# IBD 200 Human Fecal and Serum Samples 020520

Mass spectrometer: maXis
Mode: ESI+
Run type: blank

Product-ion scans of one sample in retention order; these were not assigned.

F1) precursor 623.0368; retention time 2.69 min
1) m/z=125.9916 | h=48
2) m/z=290.9277 | h=41
3) m/z=291.9362 | h=47
4) m/z=331.9526 | h=67
5) m/z=351.9572 | h=65
6) m/z=393.9692 | h=186
7) m/z=395.9688 | h=40
8) m/z=413.9768 | h=107
9) m/z=415.9715 | h=144
10) m/z=455.9854 | h=154
11) m/z=475.9919 | h=151
12) m/z=477.9904 | h=379
13) m/z=478.9973 | h=41
14) m/z=540.0070 | h=1000
15) m/z=541.0079 | h=130
16) m/z=558.0168 | h=301
17) m/z=623.0328 | h=925

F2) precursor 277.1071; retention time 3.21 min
1) m/z=65.0390 | h=46
2) m/z=80.0496 | h=46
3) m/z=81.0447 | h=46
4) m/z=92.0497 | h=477
5) m/z=93.0557 | h=42
6) m/z=95.0600 | h=80
7) m/z=96.0642 | h=59
8) m/z=107.0599 | h=67
9) m/z=108.0446 | h=752
10) m/z=122.0711 | h=96
11) m/z=124.0865 | h=1000
12) m/z=156.0124 | h=166
13) m/z=186.0321 | h=239
14) m/z=204.0446 | h=195

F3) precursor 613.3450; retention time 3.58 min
1) m/z=613.3406 | h=1000

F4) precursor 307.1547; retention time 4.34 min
1) m/z=65.0396 | h=72
2) m/z=92.0501 | h=581
3) m/z=108.0447 | h=774
4) m/z=124.0515 | h=47
5) m/z=125.0587 | h=130
6) m/z=127.0493 | h=85
7) m/z=139.0398 | h=46
8) m/z=141.0545 | h=103
9) m/z=154.0602 | h=198
10) m/z=156.0110 | h=215
11) m/z=156.0766 | h=1000
12) m/z=173.0603 | h=140
13) m/z=230.0791 | h=61
14) m/z=245.1007 | h=79

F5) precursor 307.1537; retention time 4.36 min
1) m/z=81.0451 | h=55
2) m/z=92.0491 | h=501
3) m/z=108.0448 | h=464
4) m/z=110.0584 | h=55
5) m/z=125.0584 | h=81
6) m/z=126.0662 | h=71
7) m/z=141.0540 | h=144
8) m/z=154.0592 | h=71
9) m/z=156.0113 | h=71
10) m/z=156.0771 | h=1000
11) m/z=173.0568 | h=112
12) m/z=218.0224 | h=65
13) m/z=230.0810 | h=43
14) m/z=245.1036 | h=47
15) m/z=249.1154 | h=43

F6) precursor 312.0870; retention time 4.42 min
1) m/z=92.0487 | h=203
2) m/z=108.0443 | h=369
3) m/z=109.0476 | h=45
4) m/z=154.0616 | h=115
5) m/z=155.0673 | h=52
6) m/z=156.0109 | h=595
7) m/z=156.0767 | h=1000
8) m/z=157.0140 | h=63
9) m/z=157.0791 | h=164
10) m/z=158.0066 | h=48
11) m/z=173.0585 | h=42
12) m/z=218.0203 | h=72
13) m/z=230.0783 | h=54
14) m/z=245.1034 | h=211
15) m/z=246.1056 | h=41
16) m/z=312.0848 | h=41

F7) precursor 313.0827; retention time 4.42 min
1) m/z=92.0499 | h=259
2) m/z=93.0548 | h=41
3) m/z=108.0446 | h=345
4) m/z=123.0436 | h=44
5) m/z=127.0486 | h=52
6) m/z=154.0619 | h=92
7) m/z=155.0671 | h=45
8) m/z=156.0117 | h=577
9) m/z=156.0771 | h=1000
10) m/z=157.0141 | h=50
11) m/z=157.0800 | h=108
12) m/z=173.0584 | h=46
13) m/z=218.0232 | h=210
14) m/z=230.0814 | h=63
15) m/z=245.1037 | h=169
16) m/z=246.1085 | h=49
17) m/z=311.0813 | h=488

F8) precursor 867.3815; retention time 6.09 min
1) m/z=137.0569 | h=75
2) m/z=137.0994 | h=63
3) m/z=221.1147 | h=55
4) m/z=327.1382 | h=48
5) m/z=407.0510 | h=55
6) m/z=437.1944 | h=348
7) m/z=438.2014 | h=83
8) m/z=453.1669 | h=1000
9) m/z=454.1757 | h=268
10) m/z=455.1662 | h=84
11) m/z=457.1987 | h=109

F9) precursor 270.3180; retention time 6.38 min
1) m/z=84.9612 | h=39
2) m/z=85.1004 | h=61
3) m/z=95.0876 | h=55
4) m/z=102.1281 | h=78
5) m/z=134.1069 | h=36
6) m/z=184.2041 | h=100
7) m/z=186.2217 | h=811
8) m/z=187.2281 | h=117
9) m/z=224.0144 | h=34
10) m/z=270.3144 | h=1000

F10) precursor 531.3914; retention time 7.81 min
1) m/z=181.0841 | h=49
2) m/z=197.0776 | h=104
3) m/z=531.3853 | h=1000

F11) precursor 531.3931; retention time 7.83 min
1) m/z=80.9474 | h=54
2) m/z=123.0448 | h=41
3) m/z=132.9897 | h=37
4) m/z=137.0565 | h=57
5) m/z=139.0760 | h=44
6) m/z=177.0878 | h=38
7) m/z=195.0981 | h=34
8) m/z=207.0375 | h=33
9) m/z=327.1443 | h=45
10) m/z=475.2256 | h=34
11) m/z=531.3856 | h=1000

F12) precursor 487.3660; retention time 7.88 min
1) m/z=226.9465 | h=41
2) m/z=487.3593 | h=1000

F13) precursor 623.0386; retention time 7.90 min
1) m/z=125.9931 | h=67
2) m/z=287.9459 | h=42
3) m/z=291.9402 | h=42
4) m/z=331.9565 | h=78
5) m/z=333.9507 | h=57
6) m/z=351.9603 | h=69
7) m/z=353.9534 | h=51
8) m/z=393.9701 | h=249
9) m/z=413.9777 | h=109
10) m/z=415.9682 | h=81
11) m/z=455.9874 | h=156
12) m/z=475.9941 | h=132
13) m/z=477.9877 | h=347
14) m/z=478.9847 | h=49
15) m/z=540.0049 | h=1000
16) m/z=541.0098 | h=85
17) m/z=558.0145 | h=294
18) m/z=623.0320 | h=962

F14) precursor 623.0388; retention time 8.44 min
1) m/z=248.9786 | h=40
2) m/z=289.9424 | h=50
3) m/z=311.9467 | h=43
4) m/z=329.9579 | h=49
5) m/z=331.9538 | h=72
6) m/z=333.9482 | h=50
7) m/z=351.9644 | h=42
8) m/z=353.9567 | h=48
9) m/z=393.9700 | h=220
10) m/z=413.9798 | h=119
11) m/z=415.9709 | h=122
12) m/z=455.9875 | h=126
13) m/z=457.9937 | h=69
14) m/z=475.9960 | h=188
15) m/z=477.9904 | h=376
16) m/z=478.9962 | h=49
17) m/z=540.0060 | h=1000
18) m/z=541.0112 | h=110
19) m/z=558.0146 | h=296
20) m/z=559.0211 | h=45
21) m/z=623.0314 | h=897

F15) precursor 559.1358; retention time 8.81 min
1) m/z=90.9763 | h=59
2) m/z=123.0432 | h=95
3) m/z=137.0544 | h=49
4) m/z=158.9636 | h=76
5) m/z=179.1041 | h=55
6) m/z=185.8949 | h=52
7) m/z=193.0825 | h=109
8) m/z=197.0753 | h=49
9) m/z=198.8647 | h=51
10) m/z=207.1007 | h=72
11) m/z=226.9568 | h=95
12) m/z=237.1110 | h=95
13) m/z=325.1538 | h=51
14) m/z=559.1304 | h=1000

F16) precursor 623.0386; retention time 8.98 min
1) m/z=125.9919 | h=58
2) m/z=226.9509 | h=44
3) m/z=248.9812 | h=41
4) m/z=269.9352 | h=52
5) m/z=289.9433 | h=45
6) m/z=309.9514 | h=44
7) m/z=331.9515 | h=92
8) m/z=336.9457 | h=43
9) m/z=351.9580 | h=40
10) m/z=352.9452 | h=43
11) m/z=353.9546 | h=92
12) m/z=393.9713 | h=128
13) m/z=413.9798 | h=98
14) m/z=415.9733 | h=132
15) m/z=455.9866 | h=215
16) m/z=475.9913 | h=194
17) m/z=477.9879 | h=279
18) m/z=478.9943 | h=40
19) m/z=540.0078 | h=975
20) m/z=541.0070 | h=104
21) m/z=558.0153 | h=334
22) m/z=623.0317 | h=1000

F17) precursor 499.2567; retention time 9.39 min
1) m/z=80.9479 | h=213
2) m/z=90.9763 | h=1000
3) m/z=121.0641 | h=399
4) m/z=123.0412 | h=954
5) m/z=137.0580 | h=237
6) m/z=158.9637 | h=850
7) m/z=163.0734 | h=180
8) m/z=179.0664 | h=254
9) m/z=181.0841 | h=192
10) m/z=184.8887 | h=856
11) m/z=195.0994 | h=281
12) m/z=197.0781 | h=255
13) m/z=226.9517 | h=746
14) m/z=237.1088 | h=413
15) m/z=251.1256 | h=266
16) m/z=252.8761 | h=172
17) m/z=253.1041 | h=205
18) m/z=267.1218 | h=223
19) m/z=309.1671 | h=245
20) m/z=497.2430 | h=205
21) m/z=497.2715 | h=248
22) m/z=499.2492 | h=176

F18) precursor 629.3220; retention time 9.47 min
1) m/z=90.9780 | h=355
2) m/z=123.0415 | h=1000
3) m/z=169.0486 | h=367
4) m/z=184.8861 | h=367
5) m/z=193.0870 | h=741
6) m/z=223.0662 | h=843
7) m/z=226.9518 | h=632
8) m/z=242.8483 | h=608
9) m/z=295.1489 | h=398
10) m/z=297.0834 | h=349
11) m/z=309.1768 | h=398
12) m/z=311.1472 | h=482
13) m/z=327.1378 | h=530
14) m/z=341.0321 | h=361
15) m/z=355.0699 | h=904
16) m/z=356.0765 | h=488

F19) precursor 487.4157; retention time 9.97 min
1) m/z=80.9487 | h=83
2) m/z=90.9765 | h=74
3) m/z=123.0393 | h=117
4) m/z=132.9875 | h=63
5) m/z=158.9645 | h=115
6) m/z=165.0556 | h=49
7) m/z=184.8862 | h=112
8) m/z=197.0806 | h=86
9) m/z=209.0855 | h=59
10) m/z=216.9187 | h=71
11) m/z=218.9178 | h=47
12) m/z=239.0886 | h=58
13) m/z=284.8173 | h=58
14) m/z=485.3904 | h=53
15) m/z=487.4116 | h=1000

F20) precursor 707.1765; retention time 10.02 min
1) m/z=123.0417 | h=31
2) m/z=137.0577 | h=21
3) m/z=193.0828 | h=23
4) m/z=197.0788 | h=23
5) m/z=200.9541 | h=35
6) m/z=205.0908 | h=24
7) m/z=216.9212 | h=61
8) m/z=221.1147 | h=24
9) m/z=226.9534 | h=90
10) m/z=231.0603 | h=24
11) m/z=237.1105 | h=31
12) m/z=249.1123 | h=26
13) m/z=251.1191 | h=23
14) m/z=279.1586 | h=25
15) m/z=285.1316 | h=26
16) m/z=311.1485 | h=36
17) m/z=333.2033 | h=26
18) m/z=378.2080 | h=27
19) m/z=479.2258 | h=22
20) m/z=644.4892 | h=21
21) m/z=704.5540 | h=32
22) m/z=707.1678 | h=1000

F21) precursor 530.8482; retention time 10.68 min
1) m/z=64.9788 | h=204
2) m/z=90.9762 | h=395
3) m/z=123.0420 | h=473
4) m/z=137.0601 | h=330
5) m/z=158.9634 | h=1000
6) m/z=161.0186 | h=218
7) m/z=179.0697 | h=248
8) m/z=193.0856 | h=521
9) m/z=195.1019 | h=197
10) m/z=197.0760 | h=500
11) m/z=200.9518 | h=698
12) m/z=205.0499 | h=194
13) m/z=221.1158 | h=282
14) m/z=223.0934 | h=293
15) m/z=226.9485 | h=745
16) m/z=237.1082 | h=282
17) m/z=247.1289 | h=265
18) m/z=251.1249 | h=269
19) m/z=253.1049 | h=201
20) m/z=261.0731 | h=221
21) m/z=295.1497 | h=208
22) m/z=307.1494 | h=208

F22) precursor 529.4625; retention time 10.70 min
1) m/z=90.9764 | h=169
2) m/z=103.0126 | h=38
3) m/z=123.0393 | h=139
4) m/z=158.9629 | h=213
5) m/z=177.0872 | h=47
6) m/z=179.1022 | h=63
7) m/z=195.1017 | h=48
8) m/z=197.0789 | h=48
9) m/z=200.9520 | h=155
10) m/z=209.0804 | h=51
11) m/z=226.9518 | h=120
12) m/z=239.0890 | h=75
13) m/z=251.1301 | h=46
14) m/z=265.1022 | h=56
15) m/z=311.1458 | h=52
16) m/z=327.1438 | h=40
17) m/z=333.1687 | h=48
18) m/z=339.1419 | h=50
19) m/z=391.3054 | h=41
20) m/z=473.3961 | h=46
21) m/z=527.4517 | h=103
22) m/z=529.4584 | h=1000

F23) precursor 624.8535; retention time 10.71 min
1) m/z=226.9514 | h=43
2) m/z=540.0027 | h=129
3) m/z=622.0279 | h=1000
4) m/z=623.0326 | h=191

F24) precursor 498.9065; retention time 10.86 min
1) m/z=90.9762 | h=82
2) m/z=123.0423 | h=228
3) m/z=137.0571 | h=134
4) m/z=158.9634 | h=505
5) m/z=177.0885 | h=55
6) m/z=195.0992 | h=74
7) m/z=197.0826 | h=54
8) m/z=221.1127 | h=59
9) m/z=223.0956 | h=84
10) m/z=226.9514 | h=1000
11) m/z=235.0925 | h=53
12) m/z=237.1106 | h=140
13) m/z=252.8752 | h=73
14) m/z=253.1039 | h=71
15) m/z=253.1328 | h=53
16) m/z=293.1349 | h=69
17) m/z=295.1480 | h=70
18) m/z=307.1565 | h=55
19) m/z=311.1413 | h=63
20) m/z=351.1801 | h=70
21) m/z=423.1970 | h=52
22) m/z=497.2332 | h=169

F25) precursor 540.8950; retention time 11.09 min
1) m/z=123.0404 | h=138
2) m/z=165.0528 | h=84
3) m/z=169.0530 | h=59
4) m/z=179.0686 | h=62
5) m/z=181.0847 | h=113
6) m/z=195.0954 | h=129
7) m/z=200.9520 | h=1000
8) m/z=209.0796 | h=95
9) m/z=216.9240 | h=74
10) m/z=218.9227 | h=85
11) m/z=219.0993 | h=68
12) m/z=226.9522 | h=99
13) m/z=237.1021 | h=80
14) m/z=238.1071 | h=56
15) m/z=253.1055 | h=87
16) m/z=253.1350 | h=73
17) m/z=268.9578 | h=70
18) m/z=293.1395 | h=60
19) m/z=296.1600 | h=75
20) m/z=336.9293 | h=333
21) m/z=425.2062 | h=62
22) m/z=539.2841 | h=196

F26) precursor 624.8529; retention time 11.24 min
1) m/z=200.9515 | h=47
2) m/z=226.9493 | h=66
3) m/z=477.9857 | h=54
4) m/z=540.0067 | h=116
5) m/z=622.0280 | h=1000
6) m/z=623.0347 | h=199

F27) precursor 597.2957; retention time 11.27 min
1) m/z=90.9799 | h=134
2) m/z=123.0428 | h=308
3) m/z=132.9871 | h=60
4) m/z=137.0551 | h=60
5) m/z=158.9630 | h=198
6) m/z=181.0834 | h=100
7) m/z=195.0996 | h=152
8) m/z=200.9525 | h=1000
9) m/z=216.9187 | h=89
10) m/z=223.0938 | h=88
11) m/z=226.9519 | h=413
12) m/z=235.0874 | h=78
13) m/z=235.1787 | h=60
14) m/z=237.1119 | h=87
15) m/z=249.1152 | h=67
16) m/z=251.1228 | h=81
17) m/z=265.1063 | h=61
18) m/z=310.1402 | h=72
19) m/z=326.9012 | h=75
20) m/z=336.9275 | h=113
21) m/z=337.1618 | h=70
22) m/z=595.3094 | h=128

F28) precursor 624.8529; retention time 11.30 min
1) m/z=158.9634 | h=62
2) m/z=216.9243 | h=58
3) m/z=226.9503 | h=70
4) m/z=477.9884 | h=44
5) m/z=540.0038 | h=129
6) m/z=558.0174 | h=46
7) m/z=622.0287 | h=1000
8) m/z=623.0319 | h=167

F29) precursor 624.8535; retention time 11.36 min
1) m/z=216.9229 | h=66
2) m/z=226.9518 | h=100
3) m/z=477.9894 | h=57
4) m/z=540.0081 | h=156
5) m/z=622.0296 | h=1000
6) m/z=623.0303 | h=169

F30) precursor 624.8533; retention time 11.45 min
1) m/z=158.9622 | h=51
2) m/z=216.9217 | h=62
3) m/z=218.9187 | h=49
4) m/z=226.9523 | h=127
5) m/z=475.9917 | h=40
6) m/z=477.9917 | h=73
7) m/z=540.0034 | h=148
8) m/z=558.0217 | h=45
9) m/z=622.0278 | h=1000
10) m/z=623.0300 | h=200
